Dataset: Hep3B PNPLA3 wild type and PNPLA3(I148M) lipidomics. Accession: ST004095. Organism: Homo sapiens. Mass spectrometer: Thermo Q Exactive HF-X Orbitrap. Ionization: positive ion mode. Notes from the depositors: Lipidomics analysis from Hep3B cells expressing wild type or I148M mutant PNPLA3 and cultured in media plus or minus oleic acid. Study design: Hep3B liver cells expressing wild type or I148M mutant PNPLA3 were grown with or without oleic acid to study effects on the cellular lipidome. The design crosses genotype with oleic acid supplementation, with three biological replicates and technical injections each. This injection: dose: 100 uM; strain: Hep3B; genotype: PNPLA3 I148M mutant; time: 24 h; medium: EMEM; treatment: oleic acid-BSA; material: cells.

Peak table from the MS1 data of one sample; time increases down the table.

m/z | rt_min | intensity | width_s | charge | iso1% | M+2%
1580.1617 | 13.11 | 2.9e6 | 16 | - | - | -
540.5342 | 13.11 | 1.3e6 | 6 | - | - | -
1598.2063 | 13.11 | 1.0e6 | 11 | - | - | -
1550.1201 | 13.11 | 9.5e5 | 6 | 1 | 65 | -
733.6213 | 13.13 | 6.2e6 | 13 | 1 | 48 | 16
339.2892 | 13.13 | 3.8e6 | 10 | - | - | -
760.6477 | 13.13 | 2.1e6 | 24 | - | - | -
537.5354 | 13.13 | 1.8e6 | 13 | - | - | -
787.6719 | 13.13 | 1.4e6 | 20 | - | - | -
1596.1925 | 13.13 | 8.9e5 | 7 | - | - | -
740.5199 | 13.14 | 8.1e5 | 5 | - | - | -
777.5639 | 13.15 | 3.0e6 | 7 | 1 | 49 | -
799.5445 | 13.15 | 2.3e6 | 8 | - | - | -
663.4958 | 13.15 | 1.2e6 | 5 | - | - | -
641.5136 | 13.15 | 7.9e5 | 5 | - | - | -
858.5974 | 13.15 | 7.8e5 | 16 | - | - | -
1570.1737 | 13.15 | 5.8e5 | 5 | - | - | -
704.5780 | 13.15 | 5.7e5 | 20 | - | - | -
311.2368 | 13.15 | 5.4e5 | 5 | - | - | -
658.5401 | 13.17 | 6.7e6 | 10 | 1 | 40 | -
689.5110 | 13.17 | 3.9e6 | 9 | 1 | 44 | -
824.5562 | 13.17 | 3.1e6 | 22 | - | - | -
667.5290 | 13.17 | 2.4e6 | 9 | 1 | 57 | -
705.4848 | 13.17 | 2.3e6 | 9 | - | - | -
832.5824 | 13.17 | 2.2e6 | 22 | - | - | -
1476.1067 | 13.17 | 1.9e6 | 8 | 1 | 51 | -
1449.0878 | 13.17 | 1.7e6 | 7 | - | - | -
787.5350 | 13.17 | 1.3e6 | 15 | - | - | -
340.2926 | 13.17 | 1.2e6 | 6 | - | - | -
551.6314 | 13.17 | 1.0e6 | 10 | - | - | -
385.2735 | 13.17 | 1.0e6 | 8 | - | - | -
866.5892 | 13.17 | 1.0e6 | 11 | - | - | -
1451.0948 | 13.17 | 6.8e5 | 8 | - | - | -
816.5762 | 13.18 | 2.7e6 | 14 | 1 | 61 | -
760.5031 | 13.18 | 2.0e6 | 15 | 1 | 50 | -
786.7104 | 13.18 | 1.4e6 | 16 | - | - | -
732.5888 | 13.18 | 1.0e6 | 15 | - | - | -
1552.1307 | 13.18 | 7.1e5 | 13 | 1 | 99 | -
782.6044 | 13.18 | 6.7e5 | 9 | - | - | -
516.5135 | 13.18 | 5.9e5 | 6 | - | - | -
814.5586 | 13.18 | 5.3e5 | 6 | - | - | -
1519.1490 | 13.20 | 6.2e5 | 12 | - | - | -
1475.1034 | 13.21 | 1.8e6 | 8 | - | - | -
550.6283 | 13.21 | 1.7e6 | 13 | - | - | -
706.4888 | 13.21 | 1.3e6 | 8 | - | - | -
1450.0927 | 13.21 | 1.3e6 | 7 | - | - | -
730.5368 | 13.21 | 7.9e5 | 35 | - | - | -
630.5546 | 13.21 | 6.0e5 | 5 | - | - | -
825.5594 | 13.23 | 1.7e6 | 20 | 1 | 48 | -
703.5743 | 13.23 | 1.2e6 | 30 | - | - | -
788.5204 | 13.23 | 9.1e5 | 8 | - | - | -
870.5519 | 13.23 | 6.9e5 | 18 | - | - | -
1515.1172 | 13.23 | 6.4e5 | 7 | - | - | -
1558.1648 | 13.23 | 5.8e5 | 5 | - | - | -
302.7921 | 13.23 | 5.4e5 | 13 | - | - | -
1335.8524 | 13.24 | 9.3e5 | 7 | 1 | 79 | -
1505.1354 | 13.26 | 2.4e6 | 9 | 1 | 38 | -
810.6535 | 13.26 | 1.3e6 | 14 | - | - | -
282.2790 | 13.26 | 1.3e6 | 11 | - | - | -
551.5036 | 13.26 | 8.5e5 | 7 | - | - | -
1533.1549 | 13.26 | 7.3e5 | 10 | - | - | -
785.0848 | 13.26 | 6.6e5 | 16 | - | - | -
825.6182 | 13.26 | 6.0e5 | 28 | - | - | -
1352.8809 | 13.26 | 6.0e5 | 6 | - | - | -
766.5355 | 13.27 | 5.9e6 | 9 | 1 | 48 | -
1488.1006 | 13.27 | 2.4e6 | 6 | 1 | 116 | 45
753.5492 | 13.27 | 1.9e6 | 7 | 1 | 39 | -
313.2735 | 13.27 | 1.6e6 | 14 | - | - | -
566.5506 | 13.27 | 1.4e6 | 6 | 1 | 43 | -
752.5597 | 13.27 | 8.9e5 | 11 | - | - | -
1518.1450 | 13.27 | 8.5e5 | 11 | - | - | -
786.7347 | 13.27 | 7.4e5 | 18 | - | - | -
840.5789 | 13.27 | 7.1e5 | 21 | - | - | -
787.0076 | 13.27 | 6.7e5 | 6 | - | - | -
798.0923 | 13.27 | 5.8e5 | 11 | - | - | -
738.6494 | 13.27 | 5.6e5 | 8 | - | - | -
792.6052 | 13.27 | 5.2e5 | 15 | - | - | -
1482.9024 | 13.29 | 1.1e6 | 6 | 1 | 64 | -
1526.1140 | 13.29 | 7.6e5 | 9 | - | - | -
1479.1159 | 13.29 | 5.4e5 | 6 | - | - | -
809.6501 | 13.30 | 2.4e6 | 20 | - | - | -
1148.7666 | 13.30 | 1.5e6 | 6 | 1 | 78 | -
424.3628 | 13.30 | 5.6e5 | 17 | - | - | -
767.7691 | 13.32 | 5.5e5 | 14 | - | - | -
794.6050 | 13.33 | 1.8e6 | 18 | - | - | -
830.6378 | 13.33 | 1.7e6 | 23 | 1 | 61 | -
802.5751 | 13.33 | 6.8e5 | 10 | - | - | -
796.0763 | 13.33 | 6.1e5 | 14 | - | - | -
772.6411 | 13.33 | 5.7e5 | 18 | - | - | -
965.9124 | 13.33 | 5.5e5 | 22 | - | - | -
591.5348 | 13.33 | 5.4e5 | 7 | - | - | -
779.5646 | 13.35 | 2.6e6 | 9 | 1 | 43 | -
745.6567 | 13.35 | 1.9e6 | 16 | - | - | -
833.5866 | 13.35 | 1.0e6 | 22 | - | - | -
944.5582 | 13.35 | 6.5e5 | 21 | - | - | -
908.6216 | 13.36 | 6.7e6 | 6 | 1 | 46 | 18
891.5955 | 13.36 | 2.6e6 | 7 | 1 | 54 | -
799.6003 | 13.36 | 7.6e5 | 28 | - | - | -
631.5656 | 13.38 | 7.1e6 | 6 | 1 | 46 | 11
818.6051 | 13.38 | 4.9e6 | 18 | 1 | 51 | -
798.5413 | 13.38 | 2.4e6 | 22 | - | - | -
1279.8238 | 13.38 | 1.8e6 | 7 | 1 | 81 | 39
759.6361 | 13.38 | 1.3e6 | 14 | - | - | -
771.6350 | 13.38 | 1.3e6 | 14 | - | - | -
780.1854 | 13.38 | 1.2e6 | 10 | - | - | -
804.6216 | 13.38 | 1.2e6 | 26 | - | - | -
913.5772 | 13.38 | 1.1e6 | 6 | 1 | 50 | -
834.5978 | 13.39 | 4.4e6 | 42 | 1 | 51 | -
813.5513 | 13.39 | 5.4e5 | 27 | 1 | 72 | -
756.5530 | 13.41 | 7.6e6 | 9 | 1 | 46 | -
1028.9171 | 13.41 | 8.9e5 | 14 | - | - | -
829.6785 | 13.41 | 8.4e5 | 12 | 1 | 77 | -
850.5620 | 13.41 | 5.9e5 | 9 | - | - | -
1128.7375 | 13.41 | 5.4e5 | 5 | - | - | -
876.5690 | 13.42 | 8.6e5 | 20 | - | - | -
805.5789 | 13.42 | 8.4e5 | 7 | - | - | -
781.5555 | 13.42 | 5.6e5 | 31 | - | - | -
1106.7558 | 13.44 | 2.2e6 | 8 | 1 | 58 | 27
746.6606 | 13.44 | 9.9e5 | 19 | 1 | 31 | -
527.4344 | 13.44 | 6.2e5 | 71 | - | - | -
1123.7813 | 13.44 | 5.7e5 | 6 | 1 | 73 | -
1349.0591 | 13.45 | 1.3e6 | 8 | 1 | 89 | -
741.5428 | 13.45 | 8.0e5 | 5 | 1 | 56 | -
563.4644 | 13.47 | 5.1e6 | 6 | 1 | 43 | -
1103.9401 | 13.47 | 2.0e6 | 5 | 1 | 62 | 28
760.5033 | 13.47 | 9.2e5 | 5 | - | - | -
1309.8368 | 13.47 | 6.0e5 | 9 | 1 | 89 | -
745.6218 | 13.48 | 6.6e6 | 17 | 1 | 50 | 11
1129.9555 | 13.48 | 5.4e6 | 6 | 1 | 73 | 29
558.5092 | 13.48 | 1.8e6 | 6 | 1 | 45 | -
579.4381 | 13.48 | 1.7e6 | 6 | 1 | 36 | -
523.4719 | 13.48 | 1.2e6 | 6 | 1 | 33 | -
806.5682 | 13.50 | 2.6e6 | 8 | 1 | 53 | -
1375.0741 | 13.50 | 8.6e5 | 18 | 1 | 88 | -
848.6174 | 13.50 | 6.7e5 | 13 | - | - | -
986.7129 | 13.51 | 1.1e6 | 7 | 1 | 50 | -
605.4539 | 13.53 | 6.9e6 | 7 | 1 | 39 | 11
285.2422 | 13.53 | 4.4e6 | 6 | 1 | 24 | -
549.4874 | 13.54 | 5.5e6 | 7 | 1 | 38 | 9
706.5381 | 13.54 | 2.3e6 | 36 | 1 | 53 | -
1151.0160 | 13.54 | 1.1e6 | 7 | 1 | 61 | -
571.4606 | 13.54 | 8.9e5 | 37 | - | - | -
1171.9460 | 13.54 | 8.0e5 | 8 | 1 | 92 | -
1097.7665 | 13.54 | 7.1e5 | 6 | 1 | 71 | -
538.5385 | 13.54 | 6.7e5 | 58 | - | - | -
214.4699 | 13.54 | 6.1e5 | 14 | - | - | -
1080.7401 | 13.56 | 4.0e6 | 6 | 1 | 63 | 27
655.4695 | 13.56 | 2.4e6 | 7 | 1 | 58 | 27
688.5506 | 13.56 | 1.5e6 | 5 | 1 | 52 | -
850.6311 | 13.56 | 8.3e5 | 21 | - | - | -
1102.7222 | 13.56 | 7.5e5 | 6 | - | - | -
820.5837 | 13.57 | 6.7e6 | 7 | 1 | 56 | -
1205.9850 | 13.57 | 1.1e6 | 9 | 1 | 89 | -
676.5271 | 13.57 | 7.8e5 | 8 | - | - | -
651.4507 | 13.57 | 6.1e5 | 7 | - | - | -
618.5160 | 13.57 | 5.5e5 | 6 | - | - | -
846.5998 | 13.57 | 5.5e5 | 11 | - | - | -
1232.0024 | 13.59 | 2.2e6 | 9 | 1 | 91 | 33
672.5252 | 13.59 | 8.3e5 | 80 | - | - | -
1068.6861 | 13.59 | 5.7e5 | 6 | - | - | -
818.5667 | 13.60 | 6.2e5 | 13 | - | - | -
361.2735 | 13.62 | 1.5e6 | 9 | 1 | 23 | -
860.6139 | 13.62 | 1.0e6 | 23 | 1 | 60 | -
812.5463 | 13.62 | 8.6e5 | 41 | - | - | -
1308.0340 | 13.62 | 5.7e5 | 5 | 1 | 98 | -
797.6538 | 13.63 | 3.1e6 | 22 | - | - | -
524.5400 | 13.63 | 2.3e6 | 7 | 1 | 42 | -
754.5353 | 13.63 | 1.8e6 | 9 | - | - | -
1544.1614 | 13.63 | 1.5e6 | 7 | - | - | -
780.5509 | 13.63 | 1.2e6 | 14 | - | - | -
659.5133 | 13.63 | 9.0e5 | 5 | - | - | -
617.5497 | 13.63 | 8.5e5 | 9 | - | - | -
1389.0899 | 13.63 | 7.6e5 | 16 | 1 | 105 | -
1568.1540 | 13.63 | 6.0e5 | 5 | - | - | -
655.5658 | 13.63 | 5.6e5 | 14 | - | - | -
1506.1440 | 13.63 | 5.4e5 | 8 | 1 | 73 | -
702.5429 | 13.65 | 6.7e6 | 10 | 1 | 45 | 9
643.5293 | 13.65 | 5.5e6 | 9 | 1 | 45 | 13
591.5343 | 13.65 | 3.1e6 | 8 | 1 | 39 | 13
1258.0186 | 13.65 | 2.5e6 | 7 | 1 | 120 | 51
214.4740 | 13.65 | 1.2e6 | 13 | - | - | -
1363.0756 | 13.65 | 1.0e6 | 7 | 1 | 68 | -
768.3348 | 13.65 | 9.2e5 | 7 | - | - | -
740.5565 | 13.65 | 8.9e5 | 14 | - | - | -
780.9425 | 13.65 | 8.7e5 | 11 | - | - | -
625.5190 | 13.65 | 7.5e5 | 8 | - | - | -
287.2367 | 13.65 | 7.3e5 | 7 | - | - | -
1532.1584 | 13.65 | 6.9e5 | 9 | 1 | 55 | -
703.6545 | 13.65 | 6.5e5 | 29 | - | - | -
1570.1772 | 13.65 | 6.2e5 | 10 | 1 | 118 | -
629.5502 | 13.66 | 6.7e6 | 8 | 1 | 47 | 12
1502.1174 | 13.66 | 9.9e5 | 7 | 1 | 83 | 76
776.8599 | 13.66 | 8.7e5 | 5 | - | - | -
1557.1656 | 13.66 | 8.2e5 | 7 | 1 | 46 | -
764.3540 | 13.66 | 7.9e5 | 5 | - | - | -
1528.1319 | 13.66 | 6.7e5 | 8 | 1 | 93 | -
822.6355 | 13.66 | 6.7e5 | 14 | - | - | -
1564.1296 | 13.66 | 6.2e5 | 5 | 1 | 73 | 99
799.6606 | 13.66 | 6.1e5 | 15 | - | - | -
653.5499 | 13.66 | 6.0e5 | 10 | 1 | 64 | -
792.5508 | 13.68 | 5.2e6 | 10 | 1 | 60 | -
1132.7715 | 13.68 | 5.0e6 | 6 | 1 | 64 | 23
1540.1312 | 13.68 | 1.7e6 | 6 | 1 | 99 | 68
1545.1663 | 13.68 | 1.4e6 | 9 | - | - | -
1154.7517 | 13.68 | 9.3e5 | 5 | 1 | 51 | -
1149.7970 | 13.68 | 9.2e5 | 8 | 1 | 90 | -
755.5390 | 13.68 | 6.6e5 | 16 | - | - | -
814.5318 | 13.68 | 5.6e5 | 5 | - | - | -
724.5176 | 13.68 | 5.5e5 | 18 | - | - | -
618.5538 | 13.68 | 5.2e5 | 8 | - | - | -
770.6028 | 13.69 | 3.7e6 | 17 | - | - | -
1155.9708 | 13.71 | 4.0e6 | 5 | 1 | 59 | -
387.2889 | 13.71 | 1.3e6 | 7 | 1 | 24 | -
1181.9864 | 13.72 | 6.6e6 | 12 | 1 | 84 | 34
313.2734 | 13.72 | 5.0e6 | 7 | 1 | 21 | -
707.5002 | 13.72 | 2.9e6 | 8 | 1 | 49 | -
766.5716 | 13.72 | 6.0e5 | 22 | - | - | -
851.6343 | 13.72 | 5.3e5 | 25 | - | - | -
775.6867 | 13.72 | 5.3e5 | 9 | - | - | -
728.5585 | 13.74 | 4.1e6 | 8 | 1 | 42 | 10
669.5452 | 13.74 | 3.7e6 | 7 | 1 | 39 | -
1177.0304 | 13.74 | 1.5e6 | 6 | 1 | 70 | -
680.4800 | 13.74 | 1.3e6 | 60 | - | - | -
688.5205 | 13.74 | 8.9e5 | 177 | - | - | -
438.3786 | 13.74 | 8.4e5 | 61 | - | - | -
613.5495 | 13.74 | 7.5e5 | 9 | - | - | -
452.3942 | 13.74 | 6.7e5 | 40 | - | - | -
1197.9620 | 13.74 | 6.3e5 | 9 | 1 | 102 | -
663.4531 | 13.75 | 3.0e6 | 67 | 1 | 48 | -
665.6549 | 13.75 | 2.1e6 | 62 | - | - | -
798.6559 | 13.75 | 1.6e6 | 21 | - | - | -
1284.0331 | 13.75 | 1.1e6 | 6 | 1 | 93 | 52
290.2687 | 13.75 | 6.5e5 | 38 | - | - | -
338.3415 | 13.75 | 5.8e5 | 52 | - | - | -
868.6065 | 13.75 | 5.3e5 | 10 | - | - | -
682.6531 | 13.77 | 3.4e6 | 70 | 1 | 26 | -
593.5132 | 13.77 | 1.7e6 | 8 | 1 | 47 | -
237.2211 | 13.77 | 5.6e5 | 9 | - | - | -
419.3153 | 13.77 | 5.4e5 | 38 | - | - | -
822.5980 | 13.78 | 6.7e6 | 9 | 1 | 50 | -
1203.0471 | 13.78 | 2.3e6 | 6 | 1 | 97 | 40
1263.8295 | 13.78 | 1.5e6 | 6 | 1 | 79 | -
712.5874 | 13.78 | 1.4e6 | 6 | 1 | 53 | 26
658.5958 | 13.78 | 7.5e5 | 45 | - | - | -
723.5103 | 13.78 | 6.7e5 | 48 | - | - | -
677.4659 | 13.78 | 6.3e5 | 9 | - | - | -
1223.9758 | 13.80 | 1.6e6 | 7 | 1 | 69 | 41
214.4710 | 13.80 | 8.0e5 | 21 | - | - | -
713.6553 | 13.80 | 6.3e5 | 34 | - | - | -
771.6381 | 13.81 | 1.5e6 | 19 | 1 | 53 | -
774.5343 | 13.81 | 9.9e5 | 18 | - | - | -
794.6053 | 13.83 | 5.9e6 | 18 | 1 | 55 | -
847.6897 | 13.83 | 8.7e5 | 10 | 1 | 53 | -
717.5445 | 13.83 | 7.0e5 | 6 | - | - | -
810.6828 | 13.83 | 6.5e5 | 6 | 1 | 65 | -
792.6709 | 13.83 | 5.5e5 | 7 | 1 | 74 | -
890.6373 | 13.84 | 2.3e6 | 10 | 1 | 63 | 23
992.6999 | 13.84 | 6.0e5 | 6 | 1 | 63 | -
970.7187 | 13.87 | 2.0e6 | 7 | 1 | 63 | -
918.6861 | 13.87 | 6.7e5 | 8 | 1 | 59 | -
641.5483 | 13.87 | 5.9e5 | 6 | 1 | 37 | -
1181.0388 | 13.89 | 2.8e6 | 6 | 1 | 84 | 30
1106.7552 | 13.89 | 2.8e6 | 7 | 1 | 56 | 24
824.6137 | 13.89 | 2.1e6 | 22 | - | - | -
1123.7826 | 13.89 | 7.0e5 | 7 | 1 | 69 | -
804.5467 | 13.89 | 6.3e5 | 6 | 1 | 65 | -
384.3257 | 13.89 | 5.7e5 | 62 | - | - | -
1128.7374 | 13.89 | 5.5e5 | 7 | 1 | 62 | -
610.5860 | 13.90 | 2.4e6 | 7 | 1 | 40 | -
604.5059 | 13.90 | 1.3e6 | 6 | 1 | 42 | -
704.6305 | 13.90 | 6.8e5 | 69 | - | - | -
1154.0745 | 13.90 | 6.2e5 | 4 | 1 | 100 | -
778.5744 | 13.92 | 2.9e6 | 8 | 1 | 55 | 11
530.5292 | 13.92 | 9.7e5 | 7 | 1 | 42 | -
264.2683 | 13.92 | 8.3e5 | 7 | - | - | -
1207.0545 | 13.93 | 2.2e6 | 5 | 1 | 71 | 28
825.6181 | 13.93 | 1.1e6 | 17 | - | - | -
468.3891 | 13.93 | 6.7e5 | 44 | - | - | -
725.6078 | 13.93 | 5.4e5 | 21 | - | - | -
820.6215 | 13.95 | 4.3e6 | 25 | 1 | 50 | -
1234.0175 | 13.95 | 2.7e6 | 7 | 1 | 93 | 45
666.6013 | 13.95 | 1.0e6 | 51 | - | - | -
717.6128 | 13.95 | 6.6e5 | 55 | - | - | -
700.6064 | 13.95 | 6.5e5 | 64 | - | - | -
337.2734 | 13.96 | 4.8e6 | 7 | 1 | 23 | -
339.2892 | 13.96 | 4.5e6 | 7 | 1 | 31 | -
601.5188 | 13.96 | 4.1e6 | 7 | 1 | 42 | -
619.5294 | 13.96 | 2.3e6 | 6 | 1 | 44 | -
668.6168 | 13.96 | 1.2e6 | 60 | - | - | -
666.6584 | 13.96 | 1.1e6 | 34 | - | - | -
352.2455 | 13.96 | 7.0e5 | 29 | - | - | -
1260.0340 | 13.98 | 4.1e6 | 6 | 1 | 80 | 44
703.6258 | 13.98 | 3.1e6 | 41 | - | - | -
663.5662 | 13.98 | 7.6e5 | 7 | 1 | 46 | -
1052.6912 | 13.99 | 8.8e5 | 8 | 1 | 83 | 24
1012.9092 | 14.01 | 8.8e5 | 19 | 1 | 37 | -
719.6497 | 14.01 | 6.8e5 | 63 | - | - | -
1237.8147 | 14.03 | 9.9e5 | 7 | 1 | 76 | 37
707.6054 | 14.04 | 1.6e6 | 29 | 1 | 54 | 14
1005.8561 | 14.04 | 1.4e6 | 30 | 1 | 67 | -
271.1514 | 14.04 | 8.6e5 | 21 | - | - | -
745.6554 | 14.06 | 4.1e6 | 25 | 1 | 42 | 12
822.5976 | 14.06 | 3.3e6 | 8 | - | - | -
724.6050 | 14.06 | 1.8e6 | 27 | - | - | -
657.5927 | 14.06 | 1.4e6 | 63 | - | - | -
1011.9060 | 14.06 | 1.1e6 | 18 | - | - | -
725.6871 | 14.06 | 6.2e5 | 22 | 1 | 66 | -
729.6607 | 14.07 | 2.2e6 | 22 | 1 | 39 | -
944.7029 | 14.07 | 1.0e6 | 7 | 1 | 52 | 25
246.2426 | 14.07 | 5.5e5 | 42 | - | - | -
687.6308 | 14.09 | 1.4e6 | 63 | - | - | -
1027.9122 | 14.09 | 1.3e6 | 25 | 1 | 86 | -
723.6016 | 14.12 | 3.6e6 | 28 | - | - | -
772.6210 | 14.12 | 3.1e6 | 21 | - | - | -
818.5663 | 14.12 | 2.2e6 | 7 | 1 | 48 | -
665.5982 | 14.12 | 2.0e6 | 37 | - | - | -
641.5974 | 14.12 | 1.3e6 | 16 | 1 | 49 | -
655.5657 | 14.12 | 1.2e6 | 8 | 1 | 47 | -
665.5115 | 14.12 | 1.1e6 | 7 | 1 | 50 | -
658.6243 | 14.12 | 9.3e5 | 8 | 1 | 36 | -
742.5720 | 14.12 | 7.1e5 | 24 | 1 | 53 | -
274.2738 | 14.13 | 2.4e6 | 37 | - | - | -
768.5876 | 14.13 | 2.2e6 | 24 | 1 | 43 | -
640.5631 | 14.13 | 1.4e6 | 5 | 1 | 38 | -
600.4675 | 14.13 | 1.3e6 | 79 | - | - | -
618.5813 | 14.13 | 1.1e6 | 5 | 1 | 38 | -
684.6109 | 14.13 | 1.1e6 | 77 | - | - | -
732.5889 | 14.13 | 9.1e5 | 29 | - | - | -
600.5712 | 14.13 | 8.3e5 | 5 | 1 | 47 | -
716.5525 | 14.13 | 7.0e5 | 75 | - | - | -
369.3513 | 14.13 | 6.5e5 | 11 | 1 | 39 | -
749.6165 | 14.13 | 6.1e5 | 19 | - | - | -
712.5870 | 14.15 | 2.5e6 | 7 | 1 | 65 | 23
910.6353 | 14.15 | 7.4e5 | 9 | 1 | 58 | -
691.5270 | 14.16 | 2.5e6 | 9 | 1 | 61 | 17
717.5423 | 14.16 | 2.2e6 | 7 | - | - | -
707.4974 | 14.16 | 1.4e6 | 11 | 1 | 57 | -
733.5163 | 14.16 | 8.5e5 | 7 | 1 | 54 | -
686.5731 | 14.18 | 3.1e6 | 9 | 1 | 54 | 13
792.5509 | 14.18 | 2.9e6 | 8 | 1 | 54 | -
633.5810 | 14.18 | 7.2e5 | 7 | - | - | -
866.2016 | 14.18 | 5.9e5 | 8 | - | - | -
1540.1297 | 14.18 | 5.7e5 | 5 | 1 | 86 | 40
867.2015 | 14.18 | 5.7e5 | 5 | - | - | -
629.5498 | 14.19 | 2.5e6 | 7 | 1 | 49 | 12
888.6465 | 14.19 | 2.1e6 | 13 | 1 | 56 | -
773.6241 | 14.19 | 1.6e6 | 19 | - | - | -
1353.8619 | 14.19 | 1.2e6 | 6 | 1 | 83 | 31
860.6141 | 14.19 | 1.2e6 | 12 | 1 | 43 | -
868.1995 | 14.19 | 6.4e5 | 9 | 1 | 63 | 46
807.6343 | 14.21 | 3.3e6 | 10 | 1 | 59 | 13
636.5554 | 14.21 | 2.9e6 | 13 | - | - | -
826.6310 | 14.21 | 1.5e6 | 28 | 1 | 50 | 19
1120.7701 | 14.21 | 1.3e6 | 9 | 1 | 75 | 29
796.6206 | 14.22 | 6.1e6 | 12 | 1 | 47 | 17
574.5553 | 14.24 | 3.6e6 | 6 | 1 | 45 | 10
614.5479 | 14.24 | 3.2e6 | 6 | 1 | 43 | 11
1558.1758 | 14.24 | 7.8e5 | 7 | 1 | 66 | -
1153.7999 | 14.24 | 6.7e5 | 5 | - | - | -
636.6030 | 14.24 | 6.5e5 | 5 | - | - | -
964.6903 | 14.24 | 5.2e5 | 5 | - | - | -
592.5660 | 14.25 | 3.8e6 | 7 | 1 | 48 | -
946.5710 | 14.25 | 9.3e5 | 6 | - | - | -
890.6623 | 14.27 | 2.1e6 | 13 | 1 | 77 | -
660.5563 | 14.27 | 1.0e6 | 9 | 1 | 43 | -
822.6368 | 14.28 | 2.6e6 | 13 | 1 | 53 | -
848.6119 | 14.28 | 2.3e6 | 14 | 1 | 51 | -
878.5854 | 14.28 | 1.3e6 | 8 | 1 | 74 | -
811.0993 | 14.28 | 8.6e5 | 7 | - | - | -
788.4562 | 14.28 | 6.6e5 | 6 | - | - | -
1429.1170 | 14.28 | 5.8e5 | 6 | 1 | 106 | -
826.5721 | 14.30 | 5.2e6 | 14 | 1 | 44 | 26
610.5396 | 14.30 | 4.4e6 | 5 | 1 | 33 | -
781.6198 | 14.30 | 3.6e6 | 9 | 1 | 33 | -
1398.1481 | 14.30 | 2.3e6 | 5 | 1 | 110 | 49
788.7253 | 14.30 | 2.1e6 | 9 | 1 | 47 | -
821.5858 | 14.30 | 1.3e6 | 6 | - | - | -
1198.0897 | 14.30 | 1.2e6 | 5 | 1 | 63 | -
844.5801 | 14.30 | 1.1e6 | 6 | - | - | -
799.6031 | 14.30 | 1.0e6 | 9 | - | - | -
758.6055 | 14.30 | 8.5e5 | 38 | - | - | -
302.7939 | 14.30 | 6.0e5 | 10 | - | - | -
886.6269 | 14.30 | 5.9e5 | 6 | - | - | -
788.7005 | 14.31 | 5.2e6 | 26 | - | - | -
605.5831 | 14.31 | 4.2e6 | 6 | - | - | -
570.5462 | 14.31 | 1.3e6 | 6 | 1 | 49 | -
346.3329 | 14.31 | 1.2e6 | 5 | - | - | -
862.6293 | 14.31 | 1.2e6 | 10 | 1 | 74 | -
626.5132 | 14.31 | 1.0e6 | 6 | - | - | -
1598.2066 | 14.31 | 6.5e5 | 9 | - | - | -
784.5835 | 14.33 | 7.6e6 | 25 | 1 | 60 | -
788.6815 | 14.33 | 7.1e6 | 9 | - | - | -
667.5262 | 14.33 | 1.7e6 | 6 | 1 | 44 | -
299.2579 | 14.33 | 1.4e6 | 6 | - | - | -
1455.1313 | 14.33 | 1.1e6 | 5 | 1 | 85 | -
1424.1597 | 14.33 | 9.0e5 | 4 | 1 | 111 | -
800.5546 | 14.33 | 8.8e5 | 11 | - | - | -
662.5710 | 14.34 | 6.5e6 | 7 | 1 | 48 | 13
852.5880 | 14.34 | 2.5e6 | 24 | 1 | 58 | -
820.5838 | 14.34 | 2.4e6 | 7 | - | - | -
